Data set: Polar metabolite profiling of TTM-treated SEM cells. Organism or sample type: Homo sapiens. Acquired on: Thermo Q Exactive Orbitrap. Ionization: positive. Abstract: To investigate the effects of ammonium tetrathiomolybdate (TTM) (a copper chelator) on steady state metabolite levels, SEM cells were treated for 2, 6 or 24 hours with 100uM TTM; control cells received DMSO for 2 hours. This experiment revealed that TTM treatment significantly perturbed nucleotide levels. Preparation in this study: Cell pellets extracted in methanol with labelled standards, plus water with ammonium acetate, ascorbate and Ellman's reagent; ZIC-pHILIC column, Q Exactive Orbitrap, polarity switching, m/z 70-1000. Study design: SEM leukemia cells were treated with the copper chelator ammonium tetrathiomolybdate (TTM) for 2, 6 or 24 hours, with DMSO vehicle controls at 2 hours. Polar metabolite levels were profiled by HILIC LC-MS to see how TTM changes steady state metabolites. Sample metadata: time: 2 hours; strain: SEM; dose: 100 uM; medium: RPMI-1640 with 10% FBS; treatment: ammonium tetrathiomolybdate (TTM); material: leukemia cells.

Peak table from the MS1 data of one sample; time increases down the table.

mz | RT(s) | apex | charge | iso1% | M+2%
113.071 | 871 | 7.1e5 | - | - | -
253.097 | 871 | 1.6e5 | - | - | -
185.120 | 877 | 1.2e5 | - | - | -
183.077 | 881 | 1.5e5 | - | - | -
189.135 | 892 | 2.4e5 | - | - | -
147.077 | 903 | 1.9e5 | - | - | -
219.098 | 903 | 1.7e5 | - | - | -
201.088 | 903 | 1.2e5 | - | - | -
179.036 | 910 | 9.7e4 | - | - | -
162.009 | 921 | 1.2e5 | - | - | -
205.082 | 923 | 1.3e5 | - | - | -
96.045 | 935 | 1.2e5 | - | - | -
113.067 | 935 | 8.9e4 | - | - | -
123.041 | 940 | 1.0e5 | - | - | -
156.102 | 947 | 9.3e4 | - | - | -
114.068 | 948 | 1.0e5 | - | - | -
163.076 | 950 | 9.6e4 | - | - | -
173.137 | 953 | 1.0e5 | - | - | -
218.187 | 955 | 2.8e5 | - | - | -
198.149 | 955 | 1.4e5 | - | - | -
132.102 | 959 | 1.1e5 | - | - | -
109.102 | 961 | 2.0e5 | - | - | -
156.139 | 961 | 1.9e5 | - | - | -
313.144 | 961 | 1.4e5 | - | - | -
212.128 | 961 | 1.2e5 | - | - | -
173.118 | 961 | 1.1e5 | - | - | -
238.181 | 961 | 9.0e4 | - | - | -
144.983 | 962 | 9.0e5 | - | - | -
284.197 | 962 | 5.5e5 | - | - | -
170.118 | 962 | 2.1e5 | 1 | 20 | -
241.155 | 962 | 1.7e5 | - | - | -
396.917 | 962 | 1.3e5 | - | - | -
391.962 | 962 | 1.3e5 | - | - | -
163.133 | 962 | 9.5e4 | - | - | -
311.270 | 962 | 9.1e4 | - | - | -
153.091 | 962 | 8.8e4 | - | - | -
146.981 | 963 | 4.6e5 | - | - | -
168.139 | 963 | 4.2e5 | - | - | -
171.150 | 963 | 3.1e5 | - | - | -
428.277 | 963 | 2.7e5 | 1 | 27 | -
239.140 | 965 | 7.6e5 | - | - | -
190.108 | 965 | 3.9e5 | - | - | -
329.006 | 965 | 3.8e5 | 1 | 12 | 36
276.196 | 965 | 3.0e5 | - | - | -
279.160 | 965 | 2.7e5 | - | - | -
436.343 | 965 | 2.7e5 | 1 | 29 | -
250.051 | 965 | 1.6e5 | - | - | -
149.060 | 965 | 1.3e5 | - | - | -
193.144 | 965 | 9.9e4 | - | - | -
199.181 | 966 | 1.1e5 | - | - | -
252.145 | 966 | 9.7e4 | - | - | -
400.245 | 967 | 1.1e5 | - | - | -
172.117 | 969 | 2.2e5 | - | - | -
169.134 | 969 | 1.1e5 | - | - | -
252.160 | 969 | 8.8e4 | - | - | -
244.191 | 971 | 1.8e5 | - | - | -
143.082 | 971 | 1.6e5 | - | - | -
198.113 | 971 | 1.5e5 | - | - | -
117.139 | 971 | 1.2e5 | - | - | -
383.219 | 971 | 9.6e4 | - | - | -
236.165 | 971 | 9.6e4 | - | - | -
154.087 | 971 | 9.0e4 | - | - | -
327.009 | 972 | 3.9e5 | - | - | -
290.270 | 972 | 3.0e5 | - | - | -
193.134 | 972 | 2.7e5 | - | - | -
155.107 | 972 | 2.3e5 | - | - | -
190.050 | 972 | 1.3e5 | - | - | -
254.176 | 972 | 1.3e5 | - | - | -
448.365 | 972 | 1.2e5 | - | - | -
229.200 | 972 | 1.1e5 | - | - | -
273.254 | 972 | 1.0e5 | - | - | -
205.087 | 972 | 1.0e5 | - | - | -
217.192 | 972 | 1.0e5 | - | - | -
150.027 | 972 | 9.5e4 | - | - | -
339.265 | 972 | 9.3e4 | - | - | -
464.375 | 972 | 9.0e4 | - | - | -
152.048 | 973 | 9.2e5 | - | - | -
277.201 | 973 | 1.1e5 | - | - | -
212.106 | 973 | 9.0e4 | - | - | -
240.143 | 974 | 1.1e5 | - | - | -
123.081 | 975 | 9.8e4 | - | - | -
222.113 | 975 | 8.9e4 | - | - | -
285.201 | 975 | 8.8e4 | - | - | -
214.100 | 978 | 8.6e4 | - | - | -
400.889 | 981 | 1.6e5 | - | - | -
413.023 | 981 | 1.2e5 | - | - | -
313.176 | 981 | 1.0e5 | - | - | -
322.911 | 1002 | 1.1e5 | - | - | -
180.045 | 1004 | 1.4e5 | - | - | -
256.984 | 1004 | 9.7e4 | - | - | -
280.984 | 1004 | 9.7e4 | - | - | -
164.067 | 1004 | 9.3e4 | - | - | -
311.946 | 1010 | 1.4e5 | - | - | -
185.093 | 1013 | 3.4e5 | - | - | -
117.114 | 1013 | 1.2e5 | - | - | -
117.066 | 1033 | 1.5e5 | - | - | -
335.946 | 1034 | 1.0e5 | - | - | -
378.901 | 1037 | 1.6e5 | - | - | -
393.949 | 1039 | 1.1e5 | - | - | -
346.983 | 1039 | 1.0e5 | - | - | -
382.878 | 1040 | 1.3e5 | - | - | -
185.093 | 1046 | 7.3e5 | - | - | -
147.077 | 1046 | 6.0e5 | - | - | -
201.088 | 1046 | 1.6e5 | - | - | -
177.088 | 1046 | 1.6e5 | - | - | -
440.945 | 1046 | 1.3e5 | - | - | -
104.107 | 1046 | 9.5e4 | - | - | -
171.077 | 1046 | 8.7e4 | - | - | -
181.009 | 1047 | 9.3e4 | - | - | -
261.121 | 1049 | 1.1e5 | - | - | -
278.904 | 1059 | 1.3e5 | - | - | -
274.995 | 1059 | 1.2e5 | - | - | -
198.002 | 1064 | 9.8e4 | - | - | -
75.100 | 1071 | 6.1e5 | - | - | -
304.900 | 1071 | 9.1e4 | - | - | -
351.938 | 1072 | 3.0e5 | - | - | -
375.938 | 1072 | 2.2e5 | - | - | -
197.017 | 1072 | 1.2e5 | - | - | -
297.961 | 1072 | 1.2e5 | - | - | -
452.882 | 1073 | 2.9e5 | 1 | 19 | -
193.095 | 1073 | 1.1e5 | - | - | -
143.040 | 1079 | 3.7e5 | - | - | -
140.959 | 1079 | 1.1e5 | - | - | -
218.937 | 1079 | 9.7e4 | - | - | -
374.904 | 1081 | 3.9e5 | 1 | 16 | 12
161.051 | 1081 | 1.7e5 | - | - | -
119.040 | 1081 | 9.6e4 | - | - | -
300.886 | 1083 | 9.5e4 | - | - | -
438.843 | 1084 | 1.8e5 | 1 | 24 | -
105.066 | 1085 | 1.2e5 | - | - | -
202.934 | 1085 | 1.2e5 | - | - | -
422.868 | 1085 | 1.1e5 | - | - | -
296.927 | 1087 | 1.8e5 | - | - | -
202.922 | 1087 | 1.3e5 | - | - | -
184.920 | 1087 | 8.8e4 | - | - | -
290.885 | 1089 | 2.7e5 | - | - | -
362.899 | 1089 | 9.1e4 | - | - | -
218.949 | 1089 | 9.0e4 | - | - | -
356.857 | 1090 | 1.5e5 | - | - | -
462.821 | 1091 | 1.0e5 | - | - | -
202.069 | 1095 | 1.3e5 | - | - | -
158.166 | 1096 | 3.8e5 | - | - | -
179.036 | 1097 | 2.3e5 | - | - | -
207.075 | 1097 | 1.2e5 | - | - | -
625.791 | 1097 | 1.2e5 | - | - | -
405.200 | 1100 | 1.4e5 | - | - | -
440.944 | 1101 | 1.5e5 | - | - | -
128.938 | 1101 | 1.0e5 | - | - | -
120.056 | 1101 | 9.1e4 | - | - | -
136.022 | 1102 | 1.5e5 | - | - | -
296.052 | 1102 | 1.3e5 | - | - | -
273.168 | 1104 | 6.7e5 | - | - | -
135.102 | 1104 | 2.5e5 | - | - | -
317.194 | 1104 | 1.9e5 | - | - | -
315.178 | 1104 | 9.2e4 | - | - | -
128.940 | 1105 | 3.8e5 | - | - | -
413.267 | 1105 | 3.0e5 | - | - | -
128.968 | 1105 | 2.3e5 | - | - | -
128.914 | 1105 | 1.4e5 | - | - | -
854.296 | 1105 | 1.3e5 | - | - | -
442.902 | 1105 | 1.2e5 | - | - | -
128.944 | 1106 | 5.6e5 | - | - | -
937.778 | 1106 | 3.4e5 | - | - | -
128.964 | 1106 | 3.2e5 | - | - | -
666.822 | 1106 | 1.4e5 | - | - | -
128.962 | 1108 | 8.2e5 | - | - | -
425.869 | 1108 | 7.6e5 | - | - | -
72.081 | 1108 | 5.5e5 | - | - | -
404.887 | 1108 | 3.9e5 | - | - | -
286.929 | 1108 | 3.0e5 | - | - | -
823.297 | 1108 | 2.5e5 | 2 | 148 | -
213.147 | 1108 | 2.5e5 | - | - | -
582.341 | 1108 | 2.5e5 | - | - | -
252.026 | 1108 | 2.3e5 | - | - | -
781.806 | 1108 | 2.2e5 | - | - | -
157.084 | 1108 | 2.2e5 | - | - | -
846.749 | 1108 | 1.7e5 | - | - | -
718.804 | 1109 | 9.6e5 | - | - | -
448.851 | 1109 | 8.4e5 | - | - | -
593.833 | 1109 | 5.3e5 | - | - | -
435.856 | 1109 | 4.5e5 | - | - | -
166.975 | 1109 | 3.7e5 | - | - | -
477.847 | 1109 | 3.5e5 | - | - | -
215.126 | 1109 | 3.3e5 | - | - | -
356.914 | 1109 | 2.8e5 | - | - | -
169.980 | 1109 | 2.8e5 | - | - | -
274.923 | 1110 | 8.0e5 | - | - | -
234.928 | 1110 | 7.8e5 | - | - | -
811.805 | 1110 | 7.5e5 | - | - | -
302.905 | 1110 | 6.0e5 | - | - | -
594.805 | 1110 | 5.2e5 | - | - | -
194.115 | 1110 | 3.8e5 | - | - | -
572.806 | 1110 | 3.7e5 | - | - | -
674.839 | 1110 | 3.7e5 | - | - | -
866.728 | 1110 | 3.6e5 | - | - | -
250.949 | 1110 | 3.6e5 | - | - | -
380.850 | 1110 | 3.6e5 | - | - | -
770.314 | 1110 | 3.0e5 | - | - | -
919.740 | 1110 | 2.9e5 | - | - | -
259.152 | 1110 | 2.7e5 | - | - | -
466.889 | 1110 | 2.7e5 | - | - | -
655.332 | 1110 | 2.7e5 | - | - | -
700.769 | 1110 | 2.7e5 | - | - | -
261.131 | 1110 | 2.7e5 | - | - | -
236.934 | 1110 | 2.4e5 | - | - | -
249.965 | 1110 | 2.1e5 | - | - | -
803.289 | 1110 | 1.9e5 | - | - | -
316.907 | 1110 | 1.9e5 | - | - | -
75.201 | 1110 | 1.9e5 | - | - | -
72.758 | 1110 | 1.8e5 | - | - | -
77.642 | 1110 | 1.6e5 | - | - | -
80.085 | 1110 | 1.1e5 | - | - | -
70.315 | 1110 | 9.6e4 | - | - | -
696.822 | 1111 | 9.8e5 | - | - | -
694.849 | 1111 | 9.8e5 | - | - | -
769.813 | 1111 | 9.4e5 | - | - | -
610.867 | 1111 | 9.1e5 | - | - | -
687.803 | 1111 | 9.0e5 | - | - | -
603.822 | 1111 | 8.9e5 | - | - | -
968.779 | 1111 | 8.8e5 | - | - | -
833.787 | 1111 | 8.5e5 | - | - | -
791.795 | 1111 | 8.3e5 | 1 | 26 | -
685.830 | 1111 | 7.3e5 | - | - | -
853.795 | 1111 | 7.2e5 | - | - | -
499.829 | 1111 | 6.5e5 | - | - | -
667.794 | 1111 | 6.2e5 | - | - | -
709.785 | 1111 | 6.0e5 | - | - | -
813.777 | 1111 | 5.9e5 | - | - | -
778.831 | 1111 | 5.7e5 | - | - | -
954.687 | 1111 | 5.6e5 | - | - | -
625.803 | 1111 | 5.4e5 | - | - | -
601.849 | 1111 | 5.2e5 | - | - | -
866.760 | 1111 | 5.1e5 | - | - | -
340.861 | 1111 | 4.9e5 | - | - | -
751.776 | 1111 | 4.5e5 | - | - | -
170.951 | 1111 | 4.4e5 | - | - | -
104.008 | 1111 | 4.3e5 | - | - | -
82.027 | 1111 | 4.2e5 | - | - | -
842.804 | 1111 | 3.9e5 | - | - | -
762.767 | 1111 | 3.8e5 | - | - | -
315.937 | 1111 | 3.7e5 | - | - | -
793.767 | 1111 | 3.6e5 | - | - | -
959.759 | 1111 | 3.6e5 | - | - | -
835.759 | 1111 | 3.5e5 | - | - | -
408.870 | 1111 | 3.4e5 | - | - | -
939.750 | 1111 | 3.2e5 | - | - | -
106.972 | 1111 | 3.2e5 | - | - | -
162.009 | 1111 | 2.7e5 | - | - | -
711.757 | 1111 | 2.6e5 | - | - | -
84.964 | 1111 | 2.5e5 | - | - | -
739.315 | 1111 | 2.4e5 | - | - | -
497.857 | 1111 | 2.4e5 | - | - | -
317.916 | 1111 | 2.3e5 | - | - | -
708.314 | 1111 | 2.3e5 | - | - | -
615.313 | 1111 | 2.1e5 | - | - | -
73.197 | 1111 | 1.7e5 | - | - | -
75.200 | 1111 | 1.7e5 | - | - | -
73.196 | 1111 | 1.5e5 | - | - | -
212.033 | 1112 | 9.5e5 | - | - | -
398.886 | 1112 | 9.4e5 | - | - | -
561.830 | 1112 | 8.7e5 | - | - | -
643.840 | 1112 | 8.2e5 | - | - | -
802.786 | 1112 | 7.4e5 | - | - | -
875.778 | 1112 | 7.3e5 | - | - | -
740.786 | 1112 | 6.2e5 | - | - | -
316.921 | 1112 | 6.0e5 | - | - | -
466.843 | 1112 | 5.9e5 | - | - | -
950.741 | 1112 | 5.7e5 | - | - | -
932.706 | 1112 | 5.6e5 | - | - | -
645.812 | 1112 | 5.6e5 | - | - | -
848.722 | 1112 | 5.3e5 | - | - | -
526.832 | 1112 | 5.2e5 | - | - | -
105.043 | 1112 | 4.5e5 | - | - | -
888.741 | 1112 | 4.4e5 | - | - | -
758.822 | 1112 | 4.1e5 | - | - | -
773.758 | 1112 | 3.1e5 | - | - | -
342.898 | 1112 | 2.6e5 | - | - | -
814.279 | 1112 | 2.6e5 | - | - | -
730.295 | 1112 | 2.5e5 | - | - | -
877.749 | 1112 | 2.5e5 | - | - | -
624.331 | 1112 | 2.4e5 | - | - | -
697.322 | 1112 | 2.2e5 | - | - | -
559.856 | 1112 | 2.1e5 | - | - | -
72.757 | 1112 | 1.6e5 | - | - | -
91.727 | 1112 | 1.4e5 | - | - | -
665.822 | 1113 | 9.6e5 | - | - | -
656.803 | 1113 | 8.4e5 | - | - | -
729.795 | 1113 | 7.7e5 | - | - | -
623.830 | 1113 | 7.6e5 | - | - | -
550.839 | 1113 | 7.2e5 | - | - | -
605.793 | 1113 | 7.1e5 | - | - | -
771.785 | 1113 | 7.1e5 | - | - | -
519.840 | 1113 | 7.0e5 | - | - | -
612.839 | 1113 | 6.7e5 | - | - | -
917.769 | 1113 | 5.6e5 | - | - | -
910.723 | 1113 | 5.0e5 | - | - | -
824.768 | 1113 | 4.7e5 | - | - | -
948.768 | 1113 | 4.5e5 | - | - | -
792.297 | 1113 | 3.1e5 | 2 | 71 | -
750.305 | 1113 | 2.6e5 | - | - | -
248.932 | 1113 | 2.5e5 | - | - | -
941.723 | 1113 | 2.5e5 | - | - | -
761.296 | 1113 | 2.4e5 | - | - | -
528.856 | 1113 | 2.4e5 | - | - | -
594.834 | 1113 | 2.3e5 | - | - | -
845.278 | 1113 | 2.0e5 | 2 | 136 | -
70.754 | 1113 | 1.9e5 | - | - | -
976.668 | 1113 | 1.9e5 | - | - | -
784.746 | 1113 | 1.9e5 | - | - | -
70.753 | 1113 | 1.8e5 | - | - | -
77.643 | 1113 | 1.6e5 | - | - | -
727.822 | 1114 | 8.6e5 | - | - | -
274.936 | 1114 | 6.6e5 | - | - | -
571.852 | 1114 | 6.5e5 | 1 | 43 | -
895.786 | 1114 | 5.8e5 | - | - | -
583.812 | 1114 | 5.7e5 | - | - | -
886.768 | 1114 | 5.1e5 | - | - | -
870.704 | 1114 | 4.5e5 | - | - | -
426.869 | 1114 | 4.5e5 | - | - | -
855.768 | 1114 | 4.3e5 | - | - | -
464.858 | 1114 | 4.1e5 | - | - | -
465.887 | 1114 | 4.0e5 | - | - | -
739.816 | 1114 | 3.7e5 | - | - | -
815.750 | 1114 | 3.5e5 | - | - | -
781.305 | 1114 | 3.1e5 | - | - | -
274.891 | 1114 | 3.0e5 | - | - | -
801.816 | 1114 | 2.7e5 | - | - | -
907.780 | 1114 | 2.5e5 | - | - | -
422.886 | 1114 | 2.4e5 | - | - | -
946.796 | 1114 | 2.3e5 | - | - | -
466.857 | 1114 | 2.2e5 | - | - | -
292.877 | 1114 | 2.0e5 | - | - | -
678.771 | 1114 | 2.0e5 | - | - | -
918.269 | 1114 | 1.8e5 | - | - | -
84.532 | 1114 | 9.3e4 | - | - | -
539.848 | 1116 | 5.5e5 | - | - | -
72.081 | 1116 | 5.4e5 | - | - | -
990.761 | 1116 | 5.2e5 | - | - | -
615.815 | 1116 | 4.7e5 | 1 | 54 | -
897.759 | 1116 | 4.6e5 | - | - | -
425.288 | 1116 | 3.2e5 | - | - | -
721.780 | 1116 | 3.2e5 | - | - | -
805.762 | 1116 | 2.9e5 | - | - | -
854.297 | 1116 | 2.1e5 | - | - | -
862.813 | 1116 | 1.9e5 | - | - | -
484.897 | 1116 | 1.8e5 | - | - | -
296.052 | 1116 | 1.8e5 | - | - | -
142.967 | 1116 | 1.7e5 | - | - | -
298.923 | 1116 | 1.5e5 | - | - | -
550.871 | 1116 | 1.3e5 | - | - | -
128.963 | 1117 | 5.9e5 | - | - | -
128.943 | 1117 | 5.0e5 | - | - | -
315.907 | 1117 | 2.3e5 | - | - | -
688.304 | 1117 | 1.2e5 | - | - | -
70.316 | 1117 | 1.0e5 | - | - | -
173.079 | 1118 | 2.8e5 | - | - | -
104.993 | 1118 | 2.3e5 | - | - | -
700.799 | 1118 | 2.3e5 | - | - | -
168.954 | 1118 | 2.2e5 | - | - | -
209.973 | 1118 | 1.4e5 | - | - | -
169.950 | 1119 | 6.1e5 | - | - | -
331.209 | 1119 | 3.9e5 | - | - | -
112.112 | 1119 | 2.7e5 | - | - | -
865.288 | 1119 | 2.6e5 | - | - | -
168.939 | 1119 | 2.4e5 | - | - | -
250.178 | 1119 | 2.3e5 | - | - | -
299.183 | 1119 | 2.1e5 | - | - | -
89.108 | 1120 | 4.0e5 | - | - | -
678.786 | 1120 | 1.7e5 | - | - | -
128.980 | 1121 | 1.7e5 | - | - | -
81.045 | 1121 | 1.2e5 | - | - | -
87.092 | 1121 | 1.0e5 | - | - | -
256.059 | 1123 | 1.7e5 | - | - | -
118.123 | 1123 | 1.5e5 | - | - | -
180.964 | 1124 | 3.5e5 | - | - | -
140.972 | 1125 | 3.8e5 | - | - | -
128.966 | 1125 | 3.5e5 | - | - | -
156.139 | 1125 | 1.7e5 | - | - | -
395.996 | 1125 | 1.2e5 | - | - | -
245.234 | 1125 | 1.2e5 | - | - | -
198.149 | 1125 | 1.1e5 | - | - | -
217.105 | 1126 | 5.6e5 | - | - | -
141.139 | 1126 | 2.3e5 | - | - | -
123.056 | 1126 | 1.8e5 | - | - | -
178.123 | 1126 | 1.3e5 | - | - | -
128.969 | 1126 | 1.1e5 | - | - | -
440.945 | 1126 | 8.9e4 | - | - | -
313.144 | 1128 | 1.0e5 | - | - | -
159.150 | 1129 | 1.1e5 | - | - | -
841.771 | 1129 | 9.8e4 | - | - | -
128.994 | 1129 | 9.1e4 | - | - | -
214.228 | 1129 | 8.8e4 | - | - | -
415.010 | 1132 | 9.2e4 | - | - | -
674.749 | 1133 | 2.8e5 | - | - | -
798.751 | 1133 | 1.5e5 | - | - | -
116.107 | 1133 | 1.2e5 | - | - | -
150.128 | 1133 | 1.1e5 | - | - | -
502.814 | 1134 | 7.2e5 | - | - | -
568.786 | 1134 | 6.5e5 | - | - | -
524.822 | 1134 | 3.6e5 | - | - | -
